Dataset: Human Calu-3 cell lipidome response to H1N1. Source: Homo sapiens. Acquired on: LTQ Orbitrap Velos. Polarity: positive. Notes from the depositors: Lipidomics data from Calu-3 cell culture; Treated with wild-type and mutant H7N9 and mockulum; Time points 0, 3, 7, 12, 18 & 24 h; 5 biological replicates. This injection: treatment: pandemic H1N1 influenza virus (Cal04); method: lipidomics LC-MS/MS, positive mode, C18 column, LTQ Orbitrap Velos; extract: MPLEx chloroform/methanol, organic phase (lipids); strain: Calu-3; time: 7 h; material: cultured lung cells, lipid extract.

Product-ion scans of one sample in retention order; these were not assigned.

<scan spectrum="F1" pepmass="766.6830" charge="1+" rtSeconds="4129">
<mz>95.0844 109.0999 184.0707 465.3879 467.4027 493.4185 495.4338 521.4483 549.4805 577.5107</mz>
<I>334 264 293 308 1000 973 512 322 305 725</I>
</scan>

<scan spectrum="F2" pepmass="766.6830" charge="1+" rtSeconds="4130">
<mz>465.4306 467.4091 493.4718 495.4677 521.4963 523.4893 549.5014 577.5219 605.5914 749.7035</mz>
<I>306 1000 717 721 268 250 307 843 272 205</I>
</scan>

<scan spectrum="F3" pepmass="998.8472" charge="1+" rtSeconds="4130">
<mz>95.0843 184.0709 247.2413 265.2473 313.2697 339.2831 388.0271 390.0312 537.5170 620.4686</mz>
<I>96 435 78 110 1000 68 110 71 160 63</I>
</scan>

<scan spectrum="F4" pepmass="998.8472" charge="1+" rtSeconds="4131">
<mz>313.3417 427.4179 537.5602 555.5376 563.6437 739.6281 938.8218 963.7860 981.1084 998.8542</mz>
<I>327 173 1000 414 120 145 116 75 157 644</I>
</scan>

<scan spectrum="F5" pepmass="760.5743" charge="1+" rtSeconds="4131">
<mz>184.0037 503.4301 504.4475 517.4658 531.5226 532.5167 546.6891 559.5571 742.7333</mz>
<I>1000 44 23 41 38 21 20 28 28</I>
</scan>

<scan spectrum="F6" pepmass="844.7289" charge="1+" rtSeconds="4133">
<mz>95.0845 109.0999 121.0997 184.0709 185.0744 237.2183 545.4495 547.4645 573.4802 601.5111</mz>
<I>46 40 34 1000 57 32 48 160 161 35</I>
</scan>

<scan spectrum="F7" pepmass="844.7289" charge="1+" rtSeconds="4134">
<mz>183.9795 575.3586 588.5657 591.1829 593.3624 698.8759 720.6975 785.6321 789.4979 826.8650</mz>
<I>485 253 306 357 938 296 1000 235 270 667</I>
</scan>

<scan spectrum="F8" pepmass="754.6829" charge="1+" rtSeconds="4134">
<mz>95.0845 109.1000 123.1154 211.2027 467.4030 481.4192 495.4342 509.4499 523.4650 537.4804</mz>
<I>399 340 207 152 191 781 684 1000 367 352</I>
</scan>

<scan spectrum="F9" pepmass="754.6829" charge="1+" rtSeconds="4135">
<mz>467.5563 481.4394 495.4915 509.4626 523.4797 537.5139 551.5461 565.5349 695.4248 736.7196</mz>
<I>156 620 707 1000 387 378 60 112 56 67</I>
</scan>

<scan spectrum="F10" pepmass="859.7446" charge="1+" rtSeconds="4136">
<mz>124.9984 184.0708 185.0744 186.0750</mz>
<I>24 1000 161 101</I>
</scan>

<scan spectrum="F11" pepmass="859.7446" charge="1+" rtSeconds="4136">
<mz>183.9747 574.5469 675.7175 717.8538 718.8186 719.8394 800.4082 801.7122 842.8358 843.7932</mz>
<I>711 136 193 129 120 1000 117 178 130 203</I>
</scan>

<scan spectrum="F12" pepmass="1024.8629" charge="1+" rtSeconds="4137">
<mz>313.3411 339.3349 427.3665 563.5400 581.4863 964.7546 989.9924 995.9280 1006.3511 1007.1240</mz>
<I>148 172 238 1000 268 197 311 99 292 252</I>
</scan>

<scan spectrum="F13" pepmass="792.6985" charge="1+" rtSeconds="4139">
<mz>424.3831 492.5697 538.4662 645.6454 647.8237 668.6923 669.6918 698.1627 732.4603 733.7439</mz>
<I>273 243 244 344 672 576 466 253 662 1000</I>
</scan>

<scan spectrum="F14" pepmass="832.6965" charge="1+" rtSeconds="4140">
<mz>183.9655 184.9901 185.9836 691.7684 706.5811 773.7046 814.8064 815.7200</mz>
<I>1000 247 99 28 80 35 26 27</I>
</scan>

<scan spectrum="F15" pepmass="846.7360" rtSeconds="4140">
<mz>95.0844 184.0708 185.0744 547.4622 548.4680 549.4714 574.4834 575.4875 600.4982 601.5020</mz>
<I>40 1000 59 105 180 213 67 96 65 104</I>
</scan>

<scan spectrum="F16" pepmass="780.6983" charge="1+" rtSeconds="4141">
<mz>95.0844 97.1000 109.0999 121.0993 123.1153 135.1149 146.9797 184.0707 481.4234 509.4500</mz>
<I>769 225 629 274 271 169 437 1000 159 265</I>
</scan>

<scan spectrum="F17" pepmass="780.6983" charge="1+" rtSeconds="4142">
<mz>384.4368 598.0120 598.6166 656.8728 721.5023 723.1650 752.9591 758.2111 762.7864 764.2743</mz>
<I>339 314 361 416 1000 358 317 342 503 480</I>
</scan>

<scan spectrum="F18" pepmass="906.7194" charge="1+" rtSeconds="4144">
<mz>183.9927 283.2513 311.2889 596.7326 624.6528 723.6545 846.7432 847.7281 888.6925 889.6813</mz>
<I>1000 843 521 76 159 117 409 774 100 79</I>
</scan>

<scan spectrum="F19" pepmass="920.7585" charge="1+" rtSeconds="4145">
<mz>95.0844 109.0998 119.0840 121.0996 133.0994 135.1150 146.9798 184.0706 337.2690 599.4942</mz>
<I>324 201 205 234 198 198 263 1000 216 374</I>
</scan>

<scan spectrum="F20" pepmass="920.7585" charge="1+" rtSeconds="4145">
<mz>573.5181 599.5103 601.6257 621.5284 623.5186 625.6270 737.8090 861.6741 885.8368 903.7261</mz>
<I>75 589 338 155 218 66 178 865 56 1000</I>
</scan>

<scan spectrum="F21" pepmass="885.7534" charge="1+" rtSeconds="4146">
<mz>184.0307 602.4960 629.7806 826.1090 826.9426 827.5524 848.5575 868.1107 869.0040 869.9011</mz>
<I>560 410 710 508 593 436 407 754 1000 425</I>
</scan>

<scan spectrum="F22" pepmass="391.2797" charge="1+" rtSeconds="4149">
<mz>113.1526 149.0751 175.0764 317.2690 332.3712 335.2197 345.2824 363.2654 373.3191 374.0968</mz>
<I>164 461 241 241 275 466 172 220 1000 396</I>
</scan>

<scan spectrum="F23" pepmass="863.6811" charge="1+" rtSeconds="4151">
<mz>197.1354 479.2278 495.4083 509.3102 574.5565 667.7414 679.7009 781.9498 804.9824 831.7618</mz>
<I>1000 456 430 496 412 448 459 861 597 448</I>
</scan>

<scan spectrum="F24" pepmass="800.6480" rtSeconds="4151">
<mz>184.0376 250.1835 516.8294 535.7641 544.4454 547.4422 548.4500 599.6804 740.5729 741.8286</mz>
<I>1000 210 565 235 421 236 560 259 276 692</I>
</scan>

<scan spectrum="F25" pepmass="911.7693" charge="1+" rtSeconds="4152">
<mz>104.1054 109.0994 124.9987 146.9800 184.0706 185.0744 330.9598 577.5093 767.5830 911.7776</mz>
<I>20 20 20 33 1000 121 20 33 29 229</I>
</scan>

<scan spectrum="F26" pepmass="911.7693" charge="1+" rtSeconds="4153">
<mz>323.3650 465.3088 601.1984 629.5574 632.4816 826.8042 852.8112 881.9447 882.6964 894.2678</mz>
<I>570 439 512 615 572 1000 935 582 559 637</I>
</scan>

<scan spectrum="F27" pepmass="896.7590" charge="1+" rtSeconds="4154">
<mz>95.0845 109.1000 121.0998 123.1155 135.1152 184.0711 263.2336 597.4799 599.4955 601.5110</mz>
<I>218 163 125 122 101 456 192 98 1000 115</I>
</scan>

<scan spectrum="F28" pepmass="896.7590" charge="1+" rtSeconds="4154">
<mz>549.5434 551.6333 597.5662 599.5627 601.6796 767.5989 837.7694 861.7747 879.7625</mz>
<I>23 32 113 542 154 24 21 63 1000</I>
</scan>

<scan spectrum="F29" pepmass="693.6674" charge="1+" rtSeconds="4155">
<mz>95.0844 96.0878 97.0999 109.0999 110.1030 123.1151 124.9983 184.0707 185.0742</mz>
<I>135 33 50 66 23 29 42 1000 123</I>
</scan>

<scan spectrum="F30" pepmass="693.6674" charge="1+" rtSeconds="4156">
<mz>184.0313 239.2310 257.2312 313.2050 341.2696 423.4548 451.4487 675.7043 676.7119 693.6571</mz>
<I>92 23 23 238 26 30 31 1000 36 276</I>
</scan>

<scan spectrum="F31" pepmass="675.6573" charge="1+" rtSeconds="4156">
<mz>95.0844 97.1001 109.0999 111.1155 121.0995 123.1154 125.1309 135.1151 137.1304 239.2338</mz>
<I>307 1000 231 596 65 152 165 90 78 61</I>
</scan>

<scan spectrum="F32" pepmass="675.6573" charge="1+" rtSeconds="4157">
<mz>239.2333 275.3084 349.3802 373.3908 391.4688 393.4401 401.4902 419.4608 657.7031 658.6509</mz>
<I>59 55 52 97 91 80 569 1000 357 96</I>
</scan>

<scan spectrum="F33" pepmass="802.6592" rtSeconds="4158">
<mz>184.0396 298.9315 532.8747 546.5883 550.4647 630.8791 686.3999 743.8898 779.8901 784.7000</mz>
<I>1000 35 36 135 54 45 32 32 41 134</I>
</scan>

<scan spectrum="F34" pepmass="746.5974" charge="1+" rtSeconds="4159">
<mz>183.9810 605.5856 727.7012 728.7584</mz>
<I>1000 178 23 42</I>
</scan>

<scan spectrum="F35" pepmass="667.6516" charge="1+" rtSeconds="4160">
<mz>283.2795 311.3246 312.2941 313.1859 449.5360 517.5677 585.6343 611.6042 649.7162 650.6936</mz>
<I>300 993 760 229 235 396 494 515 1000 406</I>
</scan>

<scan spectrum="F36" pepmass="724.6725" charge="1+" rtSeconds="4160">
<mz>91.0530 95.0842 119.0841 121.0996 129.0530 203.1770 266.2811 269.2227 361.2689 364.2569</mz>
<I>131 151 192 137 147 201 198 135 1000 382</I>
</scan>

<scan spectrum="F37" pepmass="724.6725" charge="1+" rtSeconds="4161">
<mz>361.2426 364.2106 425.3925 666.5614 681.5353 682.6412 688.3518 705.8821 706.6942 707.6281</mz>
<I>321 1000 75 98 115 52 48 96 462 207</I>
</scan>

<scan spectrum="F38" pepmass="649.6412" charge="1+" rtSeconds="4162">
<mz>95.0844 97.1000 99.1157 109.0998 111.1155 113.1311 123.1154 239.2335 297.2744 649.6338</mz>
<I>947 566 420 794 307 207 510 497 476 1000</I>
</scan>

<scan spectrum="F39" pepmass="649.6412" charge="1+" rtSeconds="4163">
<mz>169.1357 183.1169 197.1132 239.2520 253.2911 297.2133 337.4170 375.4572 393.4526 631.6782</mz>
<I>308 279 412 648 411 411 417 1000 679 370</I>
</scan>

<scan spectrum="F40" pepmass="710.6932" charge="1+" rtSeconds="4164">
<mz>467.2055 650.3319 652.7194 675.7120 692.5675 693.7024 694.9335</mz>
<I>27 21 32 811 132 1000 28</I>
</scan>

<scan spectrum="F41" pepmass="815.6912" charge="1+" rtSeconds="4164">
<mz>533.4385 535.5293 559.5063 573.5817 587.6340 589.5443 615.5426 755.6038 797.8809 799.6936</mz>
<I>183 138 246 343 474 130 174 120 1000 937</I>
</scan>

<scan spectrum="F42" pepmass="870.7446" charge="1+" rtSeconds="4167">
<mz>183.9928 549.5621 571.5164 573.5104 575.6274 597.6192 599.6886 601.6018 625.7478 853.7329</mz>
<I>108 240 122 206 214 204 140 92 91 1000</I>
</scan>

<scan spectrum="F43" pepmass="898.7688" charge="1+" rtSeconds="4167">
<mz>184.0119 551.6615 579.6075 599.6478 600.5095 601.6076 602.6151 603.6570 881.2905 881.9204</mz>
<I>271 97 86 199 153 198 111 94 142 1000</I>
</scan>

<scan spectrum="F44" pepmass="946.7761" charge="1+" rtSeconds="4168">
<mz>311.1797 339.2935 599.6211 601.5374 625.6376 647.5580 649.6422 887.6415 911.9122 929.7556</mz>
<I>41 34 73 1000 82 177 153 40 37 464</I>
</scan>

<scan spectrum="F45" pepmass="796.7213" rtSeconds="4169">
<mz>496.5148 497.5076 522.5201 523.5271 524.5255 550.5588 551.5262 578.5920 579.5918 779.7671</mz>
<I>829 783 641 851 367 772 1000 503 750 431</I>
</scan>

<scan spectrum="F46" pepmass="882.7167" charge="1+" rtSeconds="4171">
<mz>184.0838 185.0213 537.5057 626.5246 822.7715 823.7579 848.0631 864.2581 865.0421 865.9950</mz>
<I>1000 200 90 83 164 246 75 117 96 74</I>
</scan>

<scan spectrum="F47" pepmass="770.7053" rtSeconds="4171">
<mz>184.0582 495.4969 496.4553 497.4875 524.5648 525.4749 552.7114 553.5639 711.5679 752.7350</mz>
<I>272 182 695 786 412 1000 342 450 874 123</I>
</scan>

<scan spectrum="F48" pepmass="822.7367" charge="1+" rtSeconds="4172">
<mz>95.0844 184.0708 522.4527 523.4561 549.4770 550.4827 551.4875 576.4985 577.5029 605.5321</mz>
<I>77 1000 175 172 74 97 122 63 108 70</I>
</scan>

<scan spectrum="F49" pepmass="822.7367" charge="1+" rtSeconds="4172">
<mz>521.5365 522.4707 523.5070 549.5201 550.4922 551.5287 576.5420 577.5640 605.6538 805.8524</mz>
<I>265 931 1000 452 731 812 321 570 397 615</I>
</scan>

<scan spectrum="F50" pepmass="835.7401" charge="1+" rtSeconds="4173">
<mz>557.5988 581.5763 583.5937 651.6729 776.6588 777.6808 778.7157 793.6047 818.5804 819.6388</mz>
<I>191 230 178 151 146 1000 320 212 399 227</I>
</scan>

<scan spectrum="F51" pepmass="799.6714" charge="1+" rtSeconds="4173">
<mz>95.0844 109.0999 184.0707 495.4335 521.4485 523.4645 543.4310 549.4803 577.5102 799.6680</mz>
<I>383 296 848 381 364 155 172 302 232 1000</I>
</scan>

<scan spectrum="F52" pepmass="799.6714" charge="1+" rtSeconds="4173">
<mz>495.4676 517.4938 521.6115 543.4941 545.4988 549.5239 571.5214 577.5461 599.5404 740.7091</mz>
<I>95 714 127 886 345 134 1000 112 759 116</I>
</scan>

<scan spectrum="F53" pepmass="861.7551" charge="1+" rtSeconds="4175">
<mz>95.0848 123.1158 184.0710 185.0737 186.0752 196.0940 207.9951 606.5024 711.4021 830.8730</mz>
<I>64 58 1000 146 41 510 47 49 42 47</I>
</scan>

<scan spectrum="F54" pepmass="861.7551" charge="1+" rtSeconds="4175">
<mz>575.6274 578.2795 585.6403 595.5995 605.9531 607.6035 634.6741 803.6396 844.7347 845.7679</mz>
<I>683 581 449 1000 416 537 932 685 513 787</I>
</scan>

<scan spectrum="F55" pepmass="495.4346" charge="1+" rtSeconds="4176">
<mz>95.0844 97.1001 109.0999 123.1153 137.1307 183.1717 211.2027 383.1359 439.1973 495.4334</mz>
<I>904 208 729 310 121 248 139 229 398 1000</I>
</scan>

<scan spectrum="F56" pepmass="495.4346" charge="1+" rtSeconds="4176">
<mz>109.1432 123.1281 137.1724 183.1288 211.2520 221.2733 239.2177 383.2446 439.2598 440.3141</mz>
<I>182 120 74 471 341 72 512 68 1000 125</I>
</scan>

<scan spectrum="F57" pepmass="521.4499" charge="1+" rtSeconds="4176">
<mz>95.0845 97.1001 109.0999 111.1156 121.0997 123.1154 135.1151 183.1719 265.2495 521.4490</mz>
<I>551 217 429 114 224 210 217 149 107 1000</I>
</scan>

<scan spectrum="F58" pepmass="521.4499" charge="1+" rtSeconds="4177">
<mz>109.0725 135.1769 183.1920 211.1485 237.1873 247.2661 257.2336 265.2385 285.3454 321.3230</mz>
<I>149 162 423 273 570 184 152 1000 261 197</I>
</scan>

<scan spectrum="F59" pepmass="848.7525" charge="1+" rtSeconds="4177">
<mz>95.0844 109.0999 121.0997 184.0708 548.4684 549.4731 551.4876 575.4946 576.4990 577.5031</mz>
<I>240 164 154 1000 382 511 154 215 387 545</I>
</scan>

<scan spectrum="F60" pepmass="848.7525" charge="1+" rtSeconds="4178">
<mz>538.6337 547.5325 548.5066 549.4830 550.5134 575.6193 576.6233 577.5364 603.5831 831.9160</mz>
<I>367 391 788 962 267 354 966 1000 282 825</I>
</scan>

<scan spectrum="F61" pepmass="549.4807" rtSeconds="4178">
<mz>95.0845 97.1001 109.1000 121.0997 123.1154 135.1152 211.2028 237.2184 265.2494 549.4805</mz>
<I>155 84 119 74 87 77 60 59 65 1000</I>
</scan>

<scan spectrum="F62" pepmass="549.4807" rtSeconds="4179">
<mz>121.1087 211.2651 219.2795 237.1896 239.2945 265.2438 285.3076 293.3096 313.3781 321.3323</mz>
<I>238 385 434 898 500 1000 200 234 860 257</I>
</scan>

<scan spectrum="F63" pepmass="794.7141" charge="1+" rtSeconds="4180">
<mz>467.5331 493.5462 495.4506 521.4788 523.4924 549.5950 577.5485 605.6515 735.6570 777.6683</mz>
<I>131 137 942 1000 866 688 698 139 97 294</I>
</scan>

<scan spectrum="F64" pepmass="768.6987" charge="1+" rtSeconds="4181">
<mz>238.0663 442.3369 557.5562 597.6141 709.5867 710.7457 725.7803 736.8082 749.8665 751.5837</mz>
<I>60 66 107 74 1000 153 74 155 128 144</I>
</scan>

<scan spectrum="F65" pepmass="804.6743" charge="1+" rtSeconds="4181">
<mz>184.0916 299.0054 539.3680 547.6766 548.6067 576.5399 632.7699 728.8148 772.7965 786.8469</mz>
<I>1000 386 367 630 688 362 254 298 232 538</I>
</scan>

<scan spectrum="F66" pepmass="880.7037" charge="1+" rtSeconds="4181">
<mz>184.0575 596.6144 597.5873 599.5297 624.5938 626.7098 820.8251 821.7444 837.8512 862.7832</mz>
<I>248 130 108 82 130 107 128 1000 129 222</I>
</scan>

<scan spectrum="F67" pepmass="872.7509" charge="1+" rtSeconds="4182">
<mz>184.0821 462.2427 573.4445 575.7035 601.6285 815.3317 837.2225 853.9423 855.0692 855.9640</mz>
<I>673 342 566 414 1000 488 283 501 860 476</I>
</scan>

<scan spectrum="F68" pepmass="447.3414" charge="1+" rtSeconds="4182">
<mz>141.1759 289.0883 307.2672 323.9294 354.1437 387.3182 401.3603 429.4506 430.4287 431.2710</mz>
<I>1000 389 245 92 93 92 126 262 508 260</I>
</scan>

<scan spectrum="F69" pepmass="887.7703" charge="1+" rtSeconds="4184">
<mz>607.5950 609.5653 611.7126 621.5607 633.6765 634.6782 828.7292 839.6182 848.1016 871.4093</mz>
<I>911 1000 616 482 692 386 395 402 458 915</I>
</scan>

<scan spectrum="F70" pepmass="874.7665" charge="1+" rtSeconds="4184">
<mz>95.0844 184.0709 185.0744 574.4836 575.4906 576.4990 577.5036 601.5106 602.5143 603.5188</mz>
<I>106 1000 172 132 232 140 189 75 126 173</I>
</scan>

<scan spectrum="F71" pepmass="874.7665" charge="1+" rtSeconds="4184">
<mz>573.5435 574.6219 575.5475 576.5586 577.5520 601.5931 602.5550 603.5917 839.8788 857.7976</mz>
<I>109 363 611 286 398 188 356 536 110 1000</I>
</scan>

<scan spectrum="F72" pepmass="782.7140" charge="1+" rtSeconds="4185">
<mz>95.0842 109.0999 123.1152 146.9798 184.0708 509.4487 523.4646 537.4791 577.5098 599.4937</mz>
<I>96 85 60 332 1000 274 235 188 130 120</I>
</scan>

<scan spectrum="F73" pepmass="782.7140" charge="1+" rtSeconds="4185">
<mz>509.5098 523.2964 537.5194 551.6252 576.5620 599.5162 710.7823 723.5320 724.5197 764.9540</mz>
<I>223 236 614 85 88 111 105 1000 191 326</I>
</scan>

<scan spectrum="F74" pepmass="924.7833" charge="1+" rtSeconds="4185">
<mz>91.0532 93.0688 95.0844 105.0686 109.0998 119.0840 121.0997 133.0994 135.1149 184.0708</mz>
<I>135 129 240 113 141 117 142 100 93 1000</I>
</scan>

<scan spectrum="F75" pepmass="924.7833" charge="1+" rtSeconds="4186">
<mz>575.7709 601.6445 602.6376 603.5924 624.5941 625.6328 627.6453 889.7494 906.9508 907.9165</mz>
<I>73 163 386 363 89 148 121 110 102 1000</I>
</scan>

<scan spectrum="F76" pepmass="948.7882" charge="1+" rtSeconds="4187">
<mz>599.5813 601.5579 603.5422 627.5729 649.5430 651.5506 653.5876 677.5446 913.8645 931.7983</mz>
<I>98 323 46 66 296 296 41 34 58 1000</I>
</scan>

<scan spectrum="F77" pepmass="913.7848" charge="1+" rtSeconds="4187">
<mz>95.0845 109.0998 151.1392 184.0706 185.0740 232.0014 368.0244 481.2620 772.7292 913.7716</mz>
<I>97 57 32 1000 115 29 30 30 33 579</I>
</scan>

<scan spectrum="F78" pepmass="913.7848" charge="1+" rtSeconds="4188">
<mz>629.5514 631.7176 633.8017 645.5201 657.7768 828.5610 853.2018 860.6588 895.0540 895.8815</mz>
<I>441 504 685 336 1000 309 295 332 970 495</I>
</scan>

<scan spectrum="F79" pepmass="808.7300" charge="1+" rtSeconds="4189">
<mz>509.5054 521.4442 535.4733 537.5195 549.5475 563.5043 577.6171 591.6363 749.6378 791.8000</mz>
<I>1000 182 526 826 941 636 253 146 157 197</I>
</scan>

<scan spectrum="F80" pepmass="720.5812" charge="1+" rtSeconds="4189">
<mz>183.9967 595.5203 660.6890 701.8677 702.7964 703.6415</mz>
<I>1000 20 24 25 31 32</I>
</scan>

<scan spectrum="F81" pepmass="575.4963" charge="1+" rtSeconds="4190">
<mz>95.0845 97.1001 109.1000 121.0998 123.1154 135.1152 137.1308 149.1306 263.2337 575.4962</mz>
<I>524 206 373 300 265 290 142 152 124 1000</I>
</scan>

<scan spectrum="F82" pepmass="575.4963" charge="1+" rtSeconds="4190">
<mz>219.1947 237.1375 239.1743 245.1754 263.1300 265.2635 313.2455 319.2765 339.3268 501.4264</mz>
<I>167 446 273 285 535 546 542 1000 579 337</I>
</scan>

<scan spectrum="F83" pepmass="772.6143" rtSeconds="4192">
<mz>183.9817 504.4447 508.5138 631.6310 684.7529 712.5374 713.6564 729.6466 754.8105 755.9005</mz>
<I>1000 26 28 41 42 52 39 26 96 30</I>
</scan>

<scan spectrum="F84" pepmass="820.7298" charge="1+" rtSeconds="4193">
<mz>95.0844 109.0999 123.1154 184.0706 521.4490 523.4646 547.4640 549.4806 575.4954 577.5119</mz>
<I>375 275 220 528 254 823 1000 644 549 214</I>
</scan>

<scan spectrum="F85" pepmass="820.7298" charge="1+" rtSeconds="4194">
<mz>519.5426 521.5530 523.5248 547.4844 549.4922 551.6207 575.5713 577.5481 631.6504 803.8495</mz>
<I>44 209 1000 749 693 196 619 319 41 274</I>
</scan>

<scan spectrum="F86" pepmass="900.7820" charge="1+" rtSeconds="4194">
<mz>599.6125 600.5867 601.5867 602.5728 603.5610 604.5991 841.6072 865.8148 883.0427 883.8143</mz>
<I>64 204 331 235 280 34 37 67 109 1000</I>
</scan>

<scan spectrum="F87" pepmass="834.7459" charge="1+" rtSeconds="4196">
<mz>95.0844 109.0998 184.0708 535.4649 537.4795 549.4803 561.4797 563.4953 575.4957 589.5101</mz>
<I>449 361 794 1000 358 535 405 618 629 426</I>
</scan>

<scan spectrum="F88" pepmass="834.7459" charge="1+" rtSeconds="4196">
<mz>535.5266 537.5455 547.5399 549.5376 561.5265 563.5524 575.5708 589.5714 603.5709 817.8513</mz>
<I>1000 421 110 639 373 714 624 487 108 388</I>
</scan>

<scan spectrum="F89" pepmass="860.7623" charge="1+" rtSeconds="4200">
<mz>95.0845 109.0999 135.1152 184.0710 265.2494 561.4802 563.4956 575.4960 589.5109 601.5115</mz>
<I>224 160 132 1000 135 774 460 330 430 340</I>
</scan>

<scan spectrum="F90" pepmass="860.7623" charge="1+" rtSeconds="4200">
<mz>547.4410 551.7058 561.5866 575.6833 589.5941 601.6663 719.8121 830.8256 843.2554 843.9504</mz>
<I>219 315 422 211 1000 653 228 305 476 745</I>
</scan>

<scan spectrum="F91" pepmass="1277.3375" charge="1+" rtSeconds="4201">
<mz>503.2415 643.6667 892.4152 967.2134 1120.4948 1216.6160 1218.2913 1221.3734 1223.2211 1260.3643</mz>
<I>292 258 288 234 326 496 381 309 371 1000</I>
</scan>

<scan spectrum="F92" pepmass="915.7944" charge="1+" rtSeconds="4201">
<mz>95.0847 184.0708 185.0743 400.9890 589.5116 611.4904 633.4733 647.4905</mz>
<I>24 1000 111 21 20 26 35 36</I>
</scan>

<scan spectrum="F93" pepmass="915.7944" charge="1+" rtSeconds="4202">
<mz>611.6327 633.6650 634.8105 647.5902 659.6406 856.7662 882.0406 897.2240 898.2202 899.6281</mz>
<I>656 730 680 588 647 478 569 846 1000 475</I>
</scan>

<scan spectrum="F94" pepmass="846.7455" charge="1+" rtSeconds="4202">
<mz>95.0845 109.0998 184.0708 313.2700 547.4643 549.4803 551.4951 573.4800 575.4957 577.5096</mz>
<I>309 227 1000 144 187 313 452 824 287 175</I>
</scan>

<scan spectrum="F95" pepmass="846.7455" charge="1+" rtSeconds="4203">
<mz>523.5622 547.4821 549.4878 551.5170 573.4972 575.5519 577.5503 601.6085 811.7256 829.7314</mz>
<I>177 206 417 534 1000 352 281 161 278 910</I>
</scan>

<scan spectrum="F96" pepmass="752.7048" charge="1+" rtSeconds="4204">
<mz>95.0842 121.0995 184.0704 203.1765 361.2693 364.2578 389.2997 392.2875 400.9929 734.7551</mz>
<I>222 172 157 225 1000 163 970 384 280 350</I>
</scan>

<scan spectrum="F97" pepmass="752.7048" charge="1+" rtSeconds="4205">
<mz>361.2694 364.2314 389.4005 392.3454 453.4810 479.4823 563.5806 733.9055 734.7932 735.6578</mz>
<I>261 423 159 1000 340 870 303 540 608 758</I>
</scan>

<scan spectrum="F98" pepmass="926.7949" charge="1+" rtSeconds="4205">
<mz>91.0532 93.0689 95.0845 96.0878 107.0843 109.0999 121.0998 123.1154 135.1152 184.0709</mz>
<I>214 408 1000 227 351 606 500 258 367 686</I>
</scan>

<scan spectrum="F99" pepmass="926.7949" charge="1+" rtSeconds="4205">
<mz>599.6111 603.5673 626.5841 627.5906 628.6028 629.6102 645.6326 671.5800 909.0117 909.8457</mz>
<I>121 88 111 163 86 139 97 99 91 1000</I>
</scan>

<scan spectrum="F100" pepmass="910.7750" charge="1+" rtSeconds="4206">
<mz>95.0844 109.0998 119.0841 121.0996 135.1150 184.0708 203.1767 339.2849 589.5102 611.4939</mz>
<I>215 139 124 173 130 1000 155 136 325 121</I>
</scan>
